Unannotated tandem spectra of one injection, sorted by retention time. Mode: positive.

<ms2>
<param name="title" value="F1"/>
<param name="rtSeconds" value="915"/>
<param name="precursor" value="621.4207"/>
<mass>133.0844 264.1458 300.6834 311.2092 331.2057 416.2383 441.5222 552.8563 567.7450 585.9913 590.4835 594.9602 604.3271 607.9429 613.9561 617.9300 617.9849 621.4202</mass>
<I>4.1 1.5 1.9 2.0 3.3 1.8 2.2 4.0 2.0 4.0 2.3 3.0 5.3 3.9 3.9 3.8 4.8 100.0</I>
</ms2>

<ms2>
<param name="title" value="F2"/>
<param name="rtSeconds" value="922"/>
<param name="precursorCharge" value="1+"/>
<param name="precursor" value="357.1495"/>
<mass>69.0730 89.0202 91.9389 99.0632 139.0227 197.0794 212.2365 220.9344 239.0830 251.1005 256.2308 269.0194 305.1947 307.1593 325.0664 325.1718 325.3535 357.1494</mass>
<I>9.8 4.6 2.2 15.9 3.0 4.1 1.8 7.6 2.8 2.6 6.5 4.2 7.7 5.1 10.2 3.7 3.7 100.0</I>
</ms2>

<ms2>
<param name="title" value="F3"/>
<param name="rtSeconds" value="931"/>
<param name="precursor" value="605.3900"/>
<mass>80.0558 80.9477 193.0507 307.1739 316.9559 359.0545 365.1374 400.8885 446.8871 465.1889 494.0392 541.0660 570.2932 582.8577 584.0759 605.3875</mass>
<I>3.5 0.8 2.8 1.3 1.3 0.9 1.3 1.0 1.0 1.6 0.5 2.7 1.4 2.0 4.5 100.0</I>
</ms2>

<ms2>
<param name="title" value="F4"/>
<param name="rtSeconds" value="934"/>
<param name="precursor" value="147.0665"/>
<mass>90.9494 101.0089 101.0585 114.9865 115.1087 119.0073 128.9639 129.0536</mass>
<I>38.3 12.2 63.9 40.0 7.8 47.9 29.1 100.0</I>
</ms2>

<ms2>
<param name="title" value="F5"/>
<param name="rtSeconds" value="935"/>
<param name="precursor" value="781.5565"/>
<mass>146.9776 184.0690 360.2871 360.3551 397.2363 435.2493 499.2140 598.4954 661.1629 722.4692 724.3967 753.4362 760.5421 763.8166 777.3717 778.3684 778.7079 781.5565</mass>
<I>2.4 2.4 5.5 0.8 0.6 1.4 1.0 2.2 1.0 0.8 1.9 3.5 1.0 1.1 5.1 0.6 0.7 100.0</I>
</ms2>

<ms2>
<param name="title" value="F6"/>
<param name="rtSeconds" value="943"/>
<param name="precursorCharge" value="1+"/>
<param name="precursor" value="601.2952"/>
<mass>67.0164 73.0651 89.0608 109.1029 124.0797 133.0855 177.1116 189.0428 233.0896 289.1567 293.0969 333.2090 335.1261 335.2160 443.2661 472.7565 541.3759 552.6308</mass>
<I>6.5 3.4 3.8 6.6 3.6 5.1 4.4 3.3 7.2 24.0 3.3 5.1 100.0 3.3 5.8 7.3 3.5 6.1</I>
</ms2>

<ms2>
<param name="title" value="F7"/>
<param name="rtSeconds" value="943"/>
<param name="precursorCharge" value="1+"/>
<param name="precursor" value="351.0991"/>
<mass>82.0694 119.0869 123.0804 175.0715 177.0789 207.0288 210.1519 218.0984 229.1897 236.9669 249.2312 254.8654 255.1165 270.1948 291.2690 293.2294 295.8644 333.1992</mass>
<I>18.0 90.0 60.4 36.3 69.5 25.0 51.2 37.6 100.0 88.8 18.6 29.1 87.7 33.4 30.6 27.5 52.2 55.2</I>
</ms2>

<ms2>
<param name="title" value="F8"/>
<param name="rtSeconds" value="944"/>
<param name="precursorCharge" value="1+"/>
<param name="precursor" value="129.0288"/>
<mass>56.9421 76.9958 79.0130 83.0072 84.9573 85.0117 94.9869 96.9331 97.0037 97.0529 98.8690 100.9534 109.0202</mass>
<I>3.4 25.1 17.4 7.9 3.3 16.3 1.1 2.6 100.0 1.1 2.6 3.2 5.6</I>
</ms2>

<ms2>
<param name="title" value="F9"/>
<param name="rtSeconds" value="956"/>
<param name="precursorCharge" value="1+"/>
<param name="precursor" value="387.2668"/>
<mass>67.0572 71.0831 86.0960 87.1003 118.0656 119.0849 125.0004 127.1143 163.0168 189.0820 229.1076 294.1837 295.1954 296.2008 297.1988 338.2099 341.1773 341.2328</mass>
<I>3.9 3.8 19.5 4.2 2.4 3.0 2.8 2.4 7.7 3.0 2.1 2.1 100.0 13.6 5.1 2.0 3.0 2.0</I>
</ms2>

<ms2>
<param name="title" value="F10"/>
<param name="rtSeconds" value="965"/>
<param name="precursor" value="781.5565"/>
<mass>146.9825 339.2565 598.4771 722.4763 726.1207 756.5449 759.5617 781.5560</mass>
<I>2.1 1.4 0.6 3.1 1.8 1.4 1.2 100.0</I>
</ms2>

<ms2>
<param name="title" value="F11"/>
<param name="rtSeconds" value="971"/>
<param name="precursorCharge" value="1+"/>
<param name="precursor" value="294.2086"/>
<mass>84.9600 97.1012 112.0365 150.0260 158.0308 161.0899 161.8228 226.0413 230.2778 243.9989 249.2215 276.1627 276.1814 294.2045</mass>
<I>25.6 16.8 21.0 6.8 16.0 14.1 4.4 25.3 3.2 68.2 22.2 20.9 6.8 100.0</I>
</ms2>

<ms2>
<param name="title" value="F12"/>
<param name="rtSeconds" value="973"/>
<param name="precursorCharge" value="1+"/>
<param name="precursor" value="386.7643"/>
<mass>57.0716 61.0089 62.0612 71.0863 86.0958 87.1004 89.0597 112.9903 120.0905 162.9465 163.0162 184.0697 189.0749 224.1080 271.1557 284.2625 295.1953 296.1978</mass>
<I>9.5 5.6 3.4 4.4 27.7 4.7 3.0 5.9 3.4 5.4 6.8 2.8 2.9 3.2 5.0 4.3 100.0 8.9</I>
</ms2>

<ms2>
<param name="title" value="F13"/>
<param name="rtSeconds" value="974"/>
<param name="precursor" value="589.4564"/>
<mass>108.0808 298.9805 311.2541 319.2155 443.2082 477.1959 557.2819 557.9896 565.9072 570.9069 571.8830 586.6708</mass>
<I>50.4 56.9 23.2 44.9 94.8 100.0 46.3 26.4 35.1 31.6 83.5 23.8</I>
</ms2>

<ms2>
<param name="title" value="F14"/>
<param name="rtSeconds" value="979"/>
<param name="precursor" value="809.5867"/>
<mass>54.9779 133.0872 184.0748 309.7628 384.3629 515.4014 540.3073 710.5349 757.5504 778.5291 782.5585 784.5881 786.5168 805.8096 807.8637 809.5853</mass>
<I>1.5 3.1 0.9 0.9 3.1 2.6 0.9 1.2 1.2 1.4 3.0 2.0 0.7 1.3 2.2 100.0</I>
</ms2>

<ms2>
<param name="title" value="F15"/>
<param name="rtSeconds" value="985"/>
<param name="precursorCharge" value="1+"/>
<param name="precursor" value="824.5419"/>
<mass>70.0625 86.0956 146.9821 148.9412 317.2014 400.1038 469.9179 478.3227 478.3624 504.3573 526.8007 551.4979 573.4900 695.4437 697.4795 698.4913 756.5526 757.5564</mass>
<I>3.6 6.9 5.5 2.8 2.4 3.6 2.9 6.0 2.5 4.5 2.4 5.2 14.4 2.4 31.4 4.9 100.0 6.7</I>
</ms2>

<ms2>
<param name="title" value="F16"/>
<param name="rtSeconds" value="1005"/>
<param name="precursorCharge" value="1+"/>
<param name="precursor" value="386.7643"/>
<mass>74.0947 80.0487 84.9592 86.0955 115.0561 123.0454 125.0015 181.0290 182.0090 224.1078 259.1473 282.9361 293.1788 294.1790 295.1963 296.1966 323.2286 325.3290</mass>
<I>7.1 2.7 6.4 21.9 3.4 3.5 6.1 3.7 2.1 5.2 3.8 3.0 11.7 3.9 100.0 15.4 2.7 5.3</I>
</ms2>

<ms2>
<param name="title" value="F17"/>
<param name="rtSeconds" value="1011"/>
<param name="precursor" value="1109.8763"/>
<mass>447.4297 685.4390 685.6455 728.5349 754.5334 824.1345 1028.6248 1101.6359 1109.8776</mass>
<I>1.6 10.9 0.7 2.1 1.5 1.6 1.3 3.1 100.0</I>
</ms2>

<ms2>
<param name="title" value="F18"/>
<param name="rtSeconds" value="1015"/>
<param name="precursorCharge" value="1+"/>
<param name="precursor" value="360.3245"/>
<mass>57.0655 143.0909 163.0763 180.9572 180.9900 225.0464 247.0111 285.7970 286.2790 307.9236 319.1960 331.8924 360.3275</mass>
<I>17.4 4.0 13.8 39.2 3.2 12.9 5.5 3.2 2.5 16.2 4.9 3.1 100.0</I>
</ms2>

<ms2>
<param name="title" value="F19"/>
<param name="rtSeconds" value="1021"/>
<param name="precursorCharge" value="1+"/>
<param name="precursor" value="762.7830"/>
<mass>56.0491 86.0962 104.1073 174.0799 184.0741 184.1430 185.0776 186.0773 186.2230 214.2535 425.4473 426.4523 478.3286</mass>
<I>1.5 3.5 1.2 1.0 100.0 1.1 17.3 6.4 2.1 1.1 74.4 6.7 1.1</I>
</ms2>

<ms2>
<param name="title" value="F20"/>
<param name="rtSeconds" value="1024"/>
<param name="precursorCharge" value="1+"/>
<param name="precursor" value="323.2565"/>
<mass>113.8614 123.1188 160.9927 179.0949 207.0088 226.8713 235.1986 259.9152 278.2122 290.9192 305.2292 323.2598</mass>
<I>10.3 49.8 60.1 8.1 29.0 79.6 77.5 13.1 5.6 90.1 74.3 100.0</I>
</ms2>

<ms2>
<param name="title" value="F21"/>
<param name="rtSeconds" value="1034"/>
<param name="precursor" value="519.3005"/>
<mass>60.0817 405.2980 470.9932 471.9233 487.1886 487.2449 491.2779 502.7690 502.8301 510.3125 519.3004</mass>
<I>3.2 1.0 1.3 1.4 1.6 0.6 0.9 1.3 1.0 1.7 100.0</I>
</ms2>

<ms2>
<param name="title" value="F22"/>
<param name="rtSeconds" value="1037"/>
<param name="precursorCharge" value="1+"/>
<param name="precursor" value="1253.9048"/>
<mass>85.0295 104.1080 105.1116 184.0737 198.0908 502.3250 520.3409 521.3528 522.3466 523.3446 572.4700 734.5695 735.5723 748.5847 837.6688 940.9933 1209.6165 1253.9030</mass>
<I>4.2 28.8 3.5 100.0 4.1 2.5 61.7 3.6 4.7 2.6 2.3 82.2 6.6 3.1 5.4 2.3 2.3 70.8</I>
</ms2>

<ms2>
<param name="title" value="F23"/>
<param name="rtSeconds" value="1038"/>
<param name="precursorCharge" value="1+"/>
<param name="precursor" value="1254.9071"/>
<mass>72.0780 104.1056 146.9817 184.0744 185.0783 496.3361 520.3438 521.3446 524.3442 686.4394 732.5642 734.5692 735.5738 736.5802 749.5887 759.5582 838.6766 1254.9062</mass>
<I>4.1 3.4 4.6 100.0 6.8 2.3 51.5 16.4 2.2 4.3 2.2 22.9 47.1 2.5 5.4 2.2 7.4 59.5</I>
</ms2>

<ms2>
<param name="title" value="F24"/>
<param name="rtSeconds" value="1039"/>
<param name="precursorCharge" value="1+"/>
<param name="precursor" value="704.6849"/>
<mass>147.0421 181.1610 184.0736 185.0783 272.2747 363.3343 364.2090 364.3386 364.9942 365.3409 563.5355 680.5109</mass>
<I>2.5 2.6 61.1 9.5 3.5 87.8 1.1 100.0 1.5 5.9 1.1 3.8</I>
</ms2>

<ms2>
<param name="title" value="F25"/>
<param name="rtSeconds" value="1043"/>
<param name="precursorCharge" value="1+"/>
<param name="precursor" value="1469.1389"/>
<mass>86.0959 104.1076 106.9906 184.0732 185.0747 186.0803 198.0910 732.5623 734.5724 735.5745 736.5727 748.5778 749.5855 918.6294 1116.3663 1227.6877 1467.2198 1469.1389</mass>
<I>4.4 3.4 3.0 81.2 4.1 2.8 6.2 1.2 43.2 36.0 3.7 3.2 2.9 1.1 1.7 1.4 1.3 100.0</I>
</ms2>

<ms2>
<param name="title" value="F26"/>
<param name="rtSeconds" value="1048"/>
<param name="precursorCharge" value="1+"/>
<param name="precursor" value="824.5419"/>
<mass>70.0631 86.0968 146.9824 184.0736 186.0736 467.1966 478.3244 504.3522 540.3046 551.5007 573.4861 597.4897 697.4810 698.4743 756.5533 757.5511 784.9479 811.7883</mass>
<I>5.4 15.0 25.1 16.9 3.4 4.2 5.5 5.6 4.3 4.3 9.8 4.1 32.1 3.6 100.0 5.8 8.6 7.3</I>
</ms2>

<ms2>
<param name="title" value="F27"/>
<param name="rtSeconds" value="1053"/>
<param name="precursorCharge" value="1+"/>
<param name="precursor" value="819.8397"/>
<mass>57.0709 89.0589 91.0778 117.0913 133.0854 177.1107 184.0746 186.2225 188.1041 268.2982 341.3521 413.3959 441.4265 443.3891 478.3372 479.4956 480.5014 563.2792</mass>
<I>6.0 17.0 4.2 8.4 7.3 9.4 12.0 4.3 6.8 5.1 73.8 12.2 11.0 3.8 4.4 100.0 8.1 4.7</I>
</ms2>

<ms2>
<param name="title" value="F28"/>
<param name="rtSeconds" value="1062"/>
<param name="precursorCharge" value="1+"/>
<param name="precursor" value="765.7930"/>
<mass>146.9799 184.0765 186.0733 186.2199 369.3849 370.3886 397.4169 398.4218 478.3305 479.3368 497.3072 503.3272 551.5065 576.5015 625.5219 636.4097 637.4225 637.9331</mass>
<I>3.2 4.3 2.1 4.1 100.0 4.6 87.2 2.9 18.6 3.3 5.6 2.5 2.2 2.3 2.7 2.0 6.4 3.0</I>
</ms2>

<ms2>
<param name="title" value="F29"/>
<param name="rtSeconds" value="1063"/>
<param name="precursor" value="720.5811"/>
<mass>86.0984 104.1041 166.0597 184.0737 282.9664 548.6248 652.5809 718.6260 718.7005 720.5812</mass>
<I>3.5 1.8 1.5 12.2 0.6 1.2 0.8 1.1 0.7 100.0</I>
</ms2>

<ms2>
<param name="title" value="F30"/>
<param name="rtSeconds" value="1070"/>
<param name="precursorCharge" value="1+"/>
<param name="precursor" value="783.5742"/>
<mass>59.0497 60.0815 81.0334 86.0978 87.1002 105.0722 146.9820 147.9905 158.1238 184.0745 185.0776 399.2490 522.3257 600.5080 724.5011 725.4944 772.5234 783.5732</mass>
<I>4.3 2.0 1.6 6.5 3.0 1.8 7.7 3.4 1.8 100.0 13.4 1.5 2.4 6.5 10.1 1.7 1.7 18.8</I>
</ms2>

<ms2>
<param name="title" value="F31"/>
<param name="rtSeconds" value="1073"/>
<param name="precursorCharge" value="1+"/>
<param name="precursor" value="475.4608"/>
<mass>57.0710 79.0576 83.0870 85.1005 107.0494 108.0533 149.0596 163.1122 240.8768 275.9265 323.2297 340.2957 365.8139 367.9698 397.7679 410.8655 469.1736 475.4613</mass>
<I>10.9 3.9 6.8 6.5 96.0 3.0 19.8 16.8 3.3 3.6 5.4 6.4 3.6 4.2 4.3 2.8 3.0 100.0</I>
</ms2>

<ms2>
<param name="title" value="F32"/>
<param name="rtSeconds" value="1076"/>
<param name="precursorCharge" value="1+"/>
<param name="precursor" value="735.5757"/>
<mass>86.0947 131.0836 184.0744 185.0760 735.5757</mass>
<I>1.1 1.0 100.0 12.5 10.1</I>
</ms2>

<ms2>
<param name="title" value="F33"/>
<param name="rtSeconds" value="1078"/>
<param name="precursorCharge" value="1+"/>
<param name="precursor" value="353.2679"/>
<mass>68.9812 83.0111 95.0848 111.1168 136.0731 189.0592 209.0465 226.8653 239.2371 248.9681 274.8932 287.1370 289.0370 291.9180 293.9095 321.2126 338.0060 353.2696</mass>
<I>22.5 15.4 14.6 10.9 10.8 14.9 30.6 8.5 11.3 8.5 16.7 20.5 20.2 13.3 11.7 100.0 22.9 39.2</I>
</ms2>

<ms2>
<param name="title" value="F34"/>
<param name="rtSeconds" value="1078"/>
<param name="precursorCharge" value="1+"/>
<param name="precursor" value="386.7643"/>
<mass>71.0722 80.9719 84.9573 86.0960 117.0923 124.9987 130.1576 137.0017 163.0153 222.0225 239.1012 281.2661 293.1790 294.1827 295.1964 296.1997 297.2003 322.2052</mass>
<I>3.6 1.5 1.5 9.1 1.2 3.0 2.6 1.6 9.4 1.7 1.3 2.3 4.7 5.2 100.0 10.7 2.1 1.6</I>
</ms2>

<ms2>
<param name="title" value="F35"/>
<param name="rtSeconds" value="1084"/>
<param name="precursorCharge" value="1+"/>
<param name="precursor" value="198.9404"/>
<mass>62.9563 79.0536 82.9782 84.9600 88.9520 100.9918 105.0099 120.9898 123.0098 131.0031 134.9391 134.9576 135.0214 136.9868 143.9427 166.9924 167.0504 190.8538</mass>
<I>6.9 10.7 7.0 100.0 11.9 8.4 18.3 8.0 6.6 30.8 8.2 5.9 8.5 24.7 16.0 19.9 7.8 7.5</I>
</ms2>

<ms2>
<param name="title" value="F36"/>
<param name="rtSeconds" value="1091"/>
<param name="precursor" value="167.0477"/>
<mass>75.9472 84.9615 88.9540 90.9869 101.0055 116.9585 116.9833 134.9602 135.0227 137.0372 137.0681 137.0844 141.9276 148.9241 148.9468 149.0113 167.0475</mass>
<I>4.0 8.1 18.1 6.4 2.2 5.6 7.2 60.6 20.4 13.4 4.3 0.9 2.2 5.5 0.9 6.7 100.0</I>
</ms2>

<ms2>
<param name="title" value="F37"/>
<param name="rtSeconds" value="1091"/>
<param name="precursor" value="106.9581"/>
<mass>59.0082 74.9311 74.9630 74.9853 77.0171 78.9215 84.9591 88.9525 89.0174 92.9407 93.0125 97.9599 97.9754 106.9576</mass>
<I>23.4 100.0 7.6 3.2 43.9 9.8 3.8 15.1 28.0 2.1 23.6 27.4 18.0 31.9</I>
</ms2>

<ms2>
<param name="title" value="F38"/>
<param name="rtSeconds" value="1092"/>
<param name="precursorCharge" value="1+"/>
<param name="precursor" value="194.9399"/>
<mass>74.9311 75.0000 84.9597 118.9472 119.0100 125.9596 128.9081 132.9215 138.9796 142.9468 145.0108 147.0236 148.9581 150.9487 153.9361 162.9836 176.9814 177.0362</mass>
<I>3.9 6.4 100.0 8.9 4.0 10.9 6.4 3.4 9.4 6.6 5.0 25.9 10.0 4.3 11.3 4.7 3.6 13.3</I>
</ms2>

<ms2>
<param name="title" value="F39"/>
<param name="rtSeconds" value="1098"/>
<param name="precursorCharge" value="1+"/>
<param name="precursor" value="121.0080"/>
<mass>56.9433 56.9641 59.0073 59.0300 60.9859 62.9816 72.9881 75.0014 88.9074 88.9529 89.0185 89.9594 90.9935 91.0334 92.9954 93.9703 102.9971 116.9316</mass>
<I>9.2 3.9 50.5 9.7 6.2 4.2 10.2 8.1 9.5 100.0 13.0 6.5 12.6 7.8 5.5 7.4 11.2 4.5</I>
</ms2>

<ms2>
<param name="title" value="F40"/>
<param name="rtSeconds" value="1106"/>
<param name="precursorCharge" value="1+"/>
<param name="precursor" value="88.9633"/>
<mass>55.9349 56.9405 58.9684 60.9868 61.0700 69.9353 71.9295 72.9375 84.9592 86.9542</mass>
<I>27.4 79.1 32.7 100.0 5.9 23.4 43.1 26.0 5.0 20.6</I>
</ms2>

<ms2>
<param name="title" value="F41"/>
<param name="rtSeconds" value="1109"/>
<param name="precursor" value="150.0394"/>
<mass>84.9599 85.9637 87.9605 99.9632 102.9486 103.9528 104.9629 115.9559 116.9873 117.9717 117.9887 119.9493 119.9861 121.9181 131.9551 132.0301 140.9320 150.0388</mass>
<I>9.6 10.7 14.5 5.2 25.4 3.3 30.9 3.2 9.0 100.0 54.8 8.4 36.7 2.6 4.3 15.9 2.6 46.6</I>
</ms2>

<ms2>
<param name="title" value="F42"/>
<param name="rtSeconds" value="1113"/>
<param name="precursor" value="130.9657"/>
<mass>84.9600 85.0073 86.9558 86.9731 87.0119 98.9375 100.9320 100.9880 102.0237 102.9476 103.0060 107.9506 113.0281 130.9648</mass>
<I>100.0 1.3 4.8 10.1 1.3 1.7 2.9 1.1 1.2 2.1 2.2 2.7 2.8 28.3</I>
</ms2>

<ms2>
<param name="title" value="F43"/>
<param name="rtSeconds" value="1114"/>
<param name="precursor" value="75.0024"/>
<mass>58.9671 59.0029 75.0020</mass>
<I>21.8 1.0 100.0</I>
</ms2>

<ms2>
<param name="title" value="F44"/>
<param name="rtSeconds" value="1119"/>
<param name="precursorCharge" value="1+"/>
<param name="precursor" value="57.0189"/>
<mass>55.9342 56.9423 56.9647 57.0047 57.0694 57.2513 57.3590</mass>
<I>22.9 15.1 100.0 1.5 40.2 1.1 2.0</I>
</ms2>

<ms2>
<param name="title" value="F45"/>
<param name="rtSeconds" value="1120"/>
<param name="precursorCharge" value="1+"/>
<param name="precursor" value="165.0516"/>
<mass>55.9343 56.9426 84.9600 86.9525 88.9118 88.9682 100.9316 103.0144 104.9922 116.9938 117.0312 118.9511 132.9025 133.0258 146.9356 146.9581 147.0084 147.0376</mass>
<I>28.1 71.7 29.8 76.5 26.9 92.3 93.6 100.0 17.2 14.1 60.4 15.7 40.0 49.6 22.0 17.9 34.4 18.6</I>
</ms2>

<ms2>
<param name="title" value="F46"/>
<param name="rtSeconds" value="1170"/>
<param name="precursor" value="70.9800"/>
<mass>70.9807 71.0261 71.0492 71.0834 71.2534 71.3266</mass>
<I>99.3 0.6 100.0 11.0 1.6 2.5</I>
</ms2>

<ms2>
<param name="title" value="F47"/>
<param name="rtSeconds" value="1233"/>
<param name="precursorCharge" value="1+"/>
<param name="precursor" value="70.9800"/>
<mass>53.0368 53.7543 64.4491 70.9798</mass>
<I>98.1 22.5 5.6 100.0</I>
</ms2>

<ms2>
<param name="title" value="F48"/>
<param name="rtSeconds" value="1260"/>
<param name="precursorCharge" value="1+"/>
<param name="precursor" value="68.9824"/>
<mass>59.9713 60.0026</mass>
<I>100.0 3.8</I>
</ms2>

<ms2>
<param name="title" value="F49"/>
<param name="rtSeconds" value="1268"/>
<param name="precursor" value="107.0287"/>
<mass>74.9316 75.0008 76.9541 77.0187 78.9991 84.9592 87.9906 88.9527 88.9913 89.0167 89.0614 93.0150 107.0288</mass>
<I>5.3 9.4 1.3 14.1 9.8 1.5 5.8 29.2 14.9 4.8 2.0 1.8 100.0</I>
</ms2>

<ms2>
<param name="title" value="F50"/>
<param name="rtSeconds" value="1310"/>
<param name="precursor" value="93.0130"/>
<mass>63.0038 64.9558 74.9343 75.0028 84.9568 90.9977 93.0129</mass>
<I>3.4 1.2 2.1 14.9 1.7 7.2 100.0</I>
</ms2>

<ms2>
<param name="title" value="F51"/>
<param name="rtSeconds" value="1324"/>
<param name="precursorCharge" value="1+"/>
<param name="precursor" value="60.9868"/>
<mass>60.9569 61.0285 61.0397 61.0814</mass>
<I>10.6 27.0 100.0 3.0</I>
</ms2>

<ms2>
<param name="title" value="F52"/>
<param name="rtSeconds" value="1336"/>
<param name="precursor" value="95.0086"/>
<mass>62.9460 62.9835 63.0141 64.9972 76.9285 76.9609 92.9929 93.0674 95.0091</mass>
<I>4.8 9.1 0.9 11.8 5.4 2.4 15.4 2.4 100.0</I>
</ms2>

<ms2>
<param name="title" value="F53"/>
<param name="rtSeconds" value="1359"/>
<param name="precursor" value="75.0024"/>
<mass>50.9708 56.9645 57.8606 62.9810 63.0026 65.9770 66.0201 75.0010</mass>
<I>3.3 22.6 2.9 3.8 31.8 79.4 3.4 100.0</I>
</ms2>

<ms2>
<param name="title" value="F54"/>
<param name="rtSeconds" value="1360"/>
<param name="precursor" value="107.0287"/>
<mass>60.9874 75.0024 77.0169 77.9395 78.9959 88.9521 88.9942 89.0166 93.0132 97.9573 98.0038 107.0283</mass>
<I>4.0 1.9 19.2 1.3 7.7 36.8 8.0 2.9 5.3 52.0 1.6 100.0</I>
</ms2>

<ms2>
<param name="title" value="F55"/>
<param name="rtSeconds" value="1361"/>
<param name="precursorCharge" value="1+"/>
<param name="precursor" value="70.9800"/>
<mass>56.9657 70.9811</mass>
<I>50.7 100.0</I>
</ms2>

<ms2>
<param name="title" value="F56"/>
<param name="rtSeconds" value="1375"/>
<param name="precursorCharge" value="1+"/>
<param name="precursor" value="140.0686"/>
<mass>62.9283 82.8710 90.9788 90.9913 96.0793 140.0706</mass>
<I>17.8 5.5 7.7 1.7 100.0 92.1</I>
</ms2>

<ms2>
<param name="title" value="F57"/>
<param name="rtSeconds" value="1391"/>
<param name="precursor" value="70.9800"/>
<mass>70.9797 71.0119 71.0497 71.0857 71.2855</mass>
<I>25.5 1.1 100.0 2.9 1.3</I>
</ms2>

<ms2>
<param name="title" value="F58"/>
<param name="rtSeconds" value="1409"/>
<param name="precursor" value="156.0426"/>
<mass>78.9854 96.9955 98.9733 117.9702 123.0031 123.0618 136.9299 137.9335 138.0319 141.9212 141.9449 146.9680 156.0430</mass>
<I>1.4 6.1 9.6 3.4 10.2 0.5 4.3 2.9 5.4 7.0 0.8 17.9 100.0</I>
</ms2>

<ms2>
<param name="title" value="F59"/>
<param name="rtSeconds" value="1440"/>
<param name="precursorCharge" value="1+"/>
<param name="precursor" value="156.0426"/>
<mass>78.9856 79.0132 84.9601 87.9548 89.9704 96.9948 104.9275 112.0520 112.0894 120.0097 127.9165 127.9763 128.9564 138.9191 156.0438</mass>
<I>80.1 3.1 54.7 41.1 22.5 16.0 3.2 100.0 4.3 9.3 72.3 3.9 27.2 46.4 33.9</I>
</ms2>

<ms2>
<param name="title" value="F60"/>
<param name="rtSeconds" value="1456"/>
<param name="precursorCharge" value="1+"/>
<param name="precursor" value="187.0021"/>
<mass>56.9424 56.9642 79.9801 84.9592 88.9522 108.9666 122.9492 124.9675 132.9031 134.9404 136.9323 138.9801 143.0081 150.9892 154.9785 168.8793 168.9528 168.9911</mass>
<I>24.7 8.0 7.1 6.1 14.6 44.4 24.8 40.3 10.0 11.4 49.1 100.0 47.2 31.9 3.6 33.0 60.5 12.5</I>
</ms2>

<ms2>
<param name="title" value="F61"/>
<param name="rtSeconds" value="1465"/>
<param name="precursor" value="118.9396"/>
<mass>56.9423 57.0179 62.9828 68.9815 74.9532 84.9601 86.9623 86.9940 90.8999 90.9490 90.9857 96.9849 100.9317 101.0084 101.0452 118.9422</mass>
<I>1.7 1.1 6.6 9.8 10.2 2.6 2.9 1.7 1.1 1.4 2.0 1.1 11.9 100.0 1.3 31.2</I>
</ms2>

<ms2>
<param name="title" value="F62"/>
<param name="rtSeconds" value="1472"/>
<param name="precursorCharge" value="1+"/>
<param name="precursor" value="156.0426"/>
<mass>72.9376 72.9649 78.9832 89.9691 90.0013 95.0043 112.0490 116.9300 129.9290 136.9472 136.9715 156.0405</mass>
<I>79.2 4.8 28.4 100.0 4.6 9.6 20.9 44.3 70.4 66.7 6.6 15.7</I>
</ms2>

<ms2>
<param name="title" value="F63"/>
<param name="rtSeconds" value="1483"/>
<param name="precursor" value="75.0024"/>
<mass>55.0010 56.9419 56.9645 65.9756 65.9867 66.0314 66.2798 75.0019</mass>
<I>11.3 13.9 17.5 41.7 59.1 2.4 2.6 100.0</I>
</ms2>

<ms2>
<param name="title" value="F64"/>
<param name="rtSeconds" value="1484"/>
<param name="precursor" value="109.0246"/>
<mass>75.0004 76.9113 76.9266 76.9968 79.0119 79.0471 80.9928 90.9053 90.9538 100.9469 109.0242</mass>
<I>1.5 1.9 0.6 2.3 15.3 0.6 21.4 1.8 9.7 8.8 100.0</I>
</ms2>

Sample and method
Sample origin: Mus musculus
Instrument: 6545 Q-TOF LC/MS
Extract: chloroform-methanol-water (1:3:1)
Material: bronchoalveolar lavage fluid
Health: ARDS model
Latitude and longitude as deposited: 40.00 N, 83.02 W
Treatment: sham (no EV treatment)
Dataset: Metadata upload MSV000089900 -GNPS - Untargeted metabolomics of mice BALF (treatment of ARDS with engineered EVs) (POSITIVE mode)
Keywords: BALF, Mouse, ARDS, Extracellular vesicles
